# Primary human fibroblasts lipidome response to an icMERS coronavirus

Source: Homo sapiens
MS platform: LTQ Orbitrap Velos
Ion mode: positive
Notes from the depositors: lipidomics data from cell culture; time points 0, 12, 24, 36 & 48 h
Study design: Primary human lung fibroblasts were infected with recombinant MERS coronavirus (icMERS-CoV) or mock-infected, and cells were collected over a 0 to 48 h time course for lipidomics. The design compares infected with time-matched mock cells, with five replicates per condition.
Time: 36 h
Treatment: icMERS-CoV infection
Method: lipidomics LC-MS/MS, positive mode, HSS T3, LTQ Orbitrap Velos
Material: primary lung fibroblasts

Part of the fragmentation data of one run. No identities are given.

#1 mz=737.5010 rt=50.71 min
Mz = [184.044, 453.249, 552.694, 639.548, 678.606, 679.577];
i = [31, 39, 194, 1000, 40, 174];

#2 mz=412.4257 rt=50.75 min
Mz = [171.020, 189.024, 301.274, 325.102, 338.406, 354.431, 366.409, 370.451, 394.442, 395.365];
i = [66, 88, 967, 75, 62, 110, 85, 517, 1000, 610];

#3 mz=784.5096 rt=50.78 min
Mz = [184.079, 207.924, 577.598, 599.685, 617.633, 686.590, 697.534, 724.708, 725.607, 741.579];
i = [177, 1000, 660, 451, 59, 356, 767, 68, 61, 63];

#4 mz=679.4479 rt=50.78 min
Mz = [184.073, 437.187, 438.190, 493.250, 494.253, 495.266, 496.269, 549.312, 550.316, 606.379];
i = [153, 63, 108, 225, 559, 55, 138, 248, 1000, 379];

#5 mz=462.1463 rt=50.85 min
Mz = [147.066, 149.045, 150.044, 225.043, 226.042, 341.018, 342.018, 359.028, 360.029, 430.090];
i = [68, 286, 96, 67, 62, 363, 1000, 351, 985, 342];

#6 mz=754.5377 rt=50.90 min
Mz = [184.001, 570.606, 694.567, 695.542];
i = [1000, 39, 189, 157];

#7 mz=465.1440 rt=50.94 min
Mz = [149.045, 150.044, 151.042, 342.019, 343.015, 344.016, 360.029, 361.027, 362.027, 432.087];
i = [269, 72, 81, 193, 469, 934, 284, 395, 1000, 477];

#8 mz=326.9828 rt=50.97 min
Mz = [310.962, 311.960, 326.984];
i = [10, 8, 1000];

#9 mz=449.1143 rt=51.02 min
Mz = [149.045, 150.044, 151.042, 328.980, 343.015, 344.014, 345.013, 361.026, 362.026, 363.024];
i = [300, 80, 353, 78, 436, 256, 965, 390, 331, 1000];

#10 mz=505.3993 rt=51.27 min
Mz = [379.387, 411.302, 445.487, 446.679, 447.487, 460.398, 469.571, 487.585, 488.475, 496.758];
i = [75, 76, 160, 121, 357, 101, 144, 1000, 256, 152];

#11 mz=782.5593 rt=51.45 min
Mz = [183.993, 184.958, 185.947, 262.080, 628.614, 723.559, 765.599];
i = [1000, 230, 73, 32, 58, 100, 39];

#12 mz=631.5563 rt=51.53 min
Mz = [163.099, 289.298, 290.237, 342.341, 345.335, 346.382, 347.331, 556.636, 557.699, 613.669];
i = [195, 175, 185, 145, 648, 1000, 293, 208, 162, 216];

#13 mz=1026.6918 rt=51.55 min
Mz = [522.712, 540.603, 700.590, 702.657, 864.077, 864.833, 1008.885];
i = [270, 1000, 38, 255, 121, 292, 58];

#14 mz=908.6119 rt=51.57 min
Mz = [283.096, 287.024, 597.417, 603.736, 630.004, 649.725, 764.740, 850.733, 890.829, 891.823];
i = [165, 391, 146, 739, 158, 1000, 147, 392, 457, 402];

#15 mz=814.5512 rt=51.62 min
Mz = [184.040, 627.703, 628.720, 629.702];
i = [39, 114, 184, 1000];

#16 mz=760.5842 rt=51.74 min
Mz = [184.050, 575.639, 619.627, 717.633];
i = [1000, 223, 107, 78];

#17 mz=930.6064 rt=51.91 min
Mz = [287.054, 469.401, 483.566, 484.435, 552.253, 870.517, 872.717, 913.122, 914.078, 924.620];
i = [607, 616, 1000, 529, 571, 787, 429, 437, 427, 530];

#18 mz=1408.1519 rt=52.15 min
Mz = [686.718, 703.765, 704.720, 705.680, 717.708, 718.730, 886.754, 887.767, 888.779];
i = [30, 907, 1000, 174, 33, 42, 541, 801, 169];

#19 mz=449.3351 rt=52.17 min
Mz = [85.078, 141.068, 142.084, 289.175, 290.176, 291.228, 308.271, 309.244, 431.463, 433.236];
i = [290, 583, 475, 365, 802, 568, 278, 477, 1000, 161];

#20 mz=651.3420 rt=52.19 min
Mz = [277.304, 295.325, 322.063, 632.653, 634.295];
i = [117, 822, 407, 49, 1000];

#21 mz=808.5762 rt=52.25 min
Mz = [183.956, 184.967, 625.587, 749.617];
i = [1000, 170, 38, 163];

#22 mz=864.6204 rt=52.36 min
Mz = [184.025, 236.066, 540.644, 679.726, 749.649, 779.882, 805.531, 806.775, 846.627, 847.570];
i = [154, 78, 82, 1000, 107, 79, 277, 496, 133, 57];

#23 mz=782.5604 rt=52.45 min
Mz = [183.987, 184.989, 186.002, 723.669];
i = [1000, 166, 34, 108];

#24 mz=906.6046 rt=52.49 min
Mz = [183.961, 429.085, 559.719, 629.653, 843.935, 847.946, 848.667, 874.852, 888.858, 889.852];
i = [117, 183, 145, 162, 122, 238, 1000, 117, 933, 365];

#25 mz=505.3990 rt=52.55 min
Mz = [283.172, 445.469, 446.361, 447.469, 449.488, 462.257, 469.665, 486.957, 488.566, 497.039];
i = [173, 441, 263, 269, 196, 229, 254, 559, 1000, 247];

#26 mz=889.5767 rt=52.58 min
Mz = [184.074, 283.019, 284.022, 285.022, 341.304, 424.055, 516.631, 606.546, 607.558, 773.701];
i = [222, 1000, 263, 179, 63, 55, 55, 63, 266, 56];

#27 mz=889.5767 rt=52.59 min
Mz = [271.329, 283.034, 341.281, 583.526, 606.735, 607.758, 629.701, 758.790, 831.876, 871.705];
i = [41, 222, 65, 102, 43, 73, 1000, 158, 40, 198];

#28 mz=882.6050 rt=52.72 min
Mz = [184.038, 670.369, 784.696, 795.651, 796.636, 807.671, 822.491, 824.799, 846.610, 864.740];
i = [1000, 422, 422, 997, 372, 357, 780, 654, 483, 860];

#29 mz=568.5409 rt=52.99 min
Mz = [492.520, 510.675, 511.401, 512.389, 513.612, 522.654, 523.617, 533.523, 550.551, 551.623];
i = [110, 441, 101, 90, 125, 102, 348, 163, 710, 1000];

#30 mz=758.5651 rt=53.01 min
Mz = [184.005, 184.999, 185.996, 682.714, 699.656, 700.613];
i = [1000, 206, 78, 170, 30, 151];

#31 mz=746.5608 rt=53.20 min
Mz = [184.026, 184.999, 185.999, 339.357, 362.273, 385.348, 592.716, 605.704, 728.674];
i = [1000, 196, 70, 34, 551, 216, 32, 109, 112];

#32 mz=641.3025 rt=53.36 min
Mz = [267.251, 340.037, 623.153, 624.317];
i = [576, 250, 76, 1000];

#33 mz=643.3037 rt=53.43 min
Mz = [267.233, 268.256, 269.220, 340.012, 341.134, 342.010, 359.331, 624.357, 625.132, 626.260];
i = [385, 145, 157, 62, 100, 161, 36, 40, 48, 1000];

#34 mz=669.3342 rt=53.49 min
Mz = [95.085, 146.982, 184.994, 220.280, 261.200, 484.191, 523.472, 543.782, 544.503, 545.451];
i = [37, 1000, 41, 40, 50, 38, 425, 55, 60, 249];

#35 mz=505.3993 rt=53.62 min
Mz = [277.257, 439.459, 445.485, 447.504, 449.387, 469.782, 486.878, 487.511, 488.490, 496.782];
i = [123, 62, 153, 131, 220, 78, 67, 1000, 199, 182];

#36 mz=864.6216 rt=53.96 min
Mz = [657.715, 679.633, 732.696, 733.647, 777.641, 805.710, 806.722, 847.798];
i = [31, 971, 316, 1000, 42, 63, 258, 39];

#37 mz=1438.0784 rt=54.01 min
Mz = [705.737, 706.690, 720.705, 732.645, 733.650, 746.673, 889.768, 915.717, 916.757, 1379.267];
i = [217, 679, 88, 1000, 127, 125, 36, 346, 125, 37];

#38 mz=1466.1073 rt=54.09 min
Mz = [732.699, 733.706, 734.699, 746.660, 747.699, 748.724, 916.782, 917.799, 1407.212];
i = [552, 1000, 530, 78, 123, 79, 51, 33, 43];

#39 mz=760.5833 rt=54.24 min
Mz = [183.950, 184.933, 185.986, 376.266, 606.637];
i = [1000, 136, 38, 56, 153];

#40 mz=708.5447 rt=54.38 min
Mz = [184.073, 185.077, 186.078];
i = [1000, 264, 112];

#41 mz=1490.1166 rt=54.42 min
Mz = [732.657, 746.677, 758.633, 772.683, 915.690, 941.738, 1431.220];
i = [898, 123, 1000, 126, 48, 59, 63];

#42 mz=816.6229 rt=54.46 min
Mz = [183.995, 629.719, 630.674, 631.703, 675.633, 718.632, 757.552, 758.674, 798.917];
i = [150, 38, 68, 1000, 253, 79, 79, 80, 38];

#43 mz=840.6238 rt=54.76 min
Mz = [95.085, 109.101, 119.085, 184.073, 203.180, 236.029, 341.305, 389.303, 655.566, 657.387];
i = [55, 39, 43, 1000, 37, 35, 111, 40, 696, 85];

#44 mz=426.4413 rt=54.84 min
Mz = [196.194, 281.282, 310.312, 355.223, 366.430, 384.456, 394.711, 402.812, 408.435, 409.444];
i = [111, 128, 119, 83, 180, 90, 94, 107, 1000, 854];

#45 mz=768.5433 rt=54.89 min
Mz = [184.073, 185.077, 186.078, 339.289, 340.293, 341.295, 627.526, 670.475];
i = [1000, 128, 46, 60, 86, 36, 201, 102];

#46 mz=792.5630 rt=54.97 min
Mz = [183.962, 605.677, 606.713, 607.636, 651.624];
i = [57, 121, 209, 1000, 237];

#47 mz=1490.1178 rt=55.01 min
Mz = [732.700, 733.694, 734.693, 747.714, 758.718, 759.717, 760.706, 772.733, 773.727, 1433.178];
i = [697, 933, 473, 122, 709, 1000, 585, 95, 157, 98];

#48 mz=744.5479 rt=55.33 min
Mz = [183.987, 601.598, 602.729, 603.603];
i = [276, 89, 155, 1000];

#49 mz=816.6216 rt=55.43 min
Mz = [184.013, 631.681, 675.659, 757.701, 758.782, 798.783];
i = [132, 1000, 356, 34, 99, 31];

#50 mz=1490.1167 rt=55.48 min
Mz = [732.647, 746.679, 758.674, 772.801, 915.719, 941.776, 1431.165];
i = [909, 134, 1000, 137, 52, 64, 52];

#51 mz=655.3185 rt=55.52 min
Mz = [263.313, 281.205, 340.066, 341.320, 369.360, 371.337, 597.712, 636.637, 637.742, 638.514];
i = [132, 1000, 350, 117, 119, 188, 124, 141, 677, 854];

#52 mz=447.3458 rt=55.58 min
Mz = [85.050, 99.039, 141.057, 148.937, 289.107, 307.157, 429.472, 431.067];
i = [214, 167, 764, 69, 1000, 307, 39, 45];

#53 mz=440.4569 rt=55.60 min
Mz = [278.180, 333.688, 381.416, 384.419, 394.781, 405.325, 412.899, 421.830, 422.492, 423.507];
i = [81, 61, 70, 265, 74, 110, 63, 90, 1000, 657];

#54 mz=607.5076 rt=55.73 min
Mz = [95.085, 327.078, 383.141, 439.203, 495.266, 551.330];
i = [39, 43, 268, 785, 1000, 41];

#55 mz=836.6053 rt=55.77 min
Mz = [184.008, 185.004, 186.047, 262.090, 651.618, 749.704, 754.700, 777.768];
i = [1000, 241, 89, 84, 132, 45, 92, 54];

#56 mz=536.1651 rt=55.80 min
Mz = [149.045, 221.085, 223.064, 281.051, 299.062, 326.966, 341.018, 344.977, 359.029, 415.037];
i = [559, 154, 120, 1000, 861, 110, 152, 222, 145, 567];

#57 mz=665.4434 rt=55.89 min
Mz = [184.096, 553.503, 607.661, 608.578, 609.612, 630.701, 647.576, 648.580, 651.970, 657.202];
i = [247, 163, 184, 177, 574, 302, 1000, 600, 89, 101];

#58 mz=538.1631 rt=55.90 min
Mz = [149.045, 151.042, 281.051, 282.052, 283.048, 299.062, 300.062, 301.059, 346.974, 417.035];
i = [871, 239, 845, 373, 898, 776, 338, 881, 343, 1000];

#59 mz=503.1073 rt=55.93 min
Mz = [147.066, 149.045, 167.055, 221.084, 281.051, 299.062, 326.966, 341.017, 344.976, 415.037];
i = [178, 1000, 156, 228, 654, 584, 220, 121, 441, 122];

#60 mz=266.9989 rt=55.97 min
Mz = [123.829, 161.072, 177.073, 223.978, 224.979, 235.270];
i = [45, 49, 47, 293, 1000, 48];
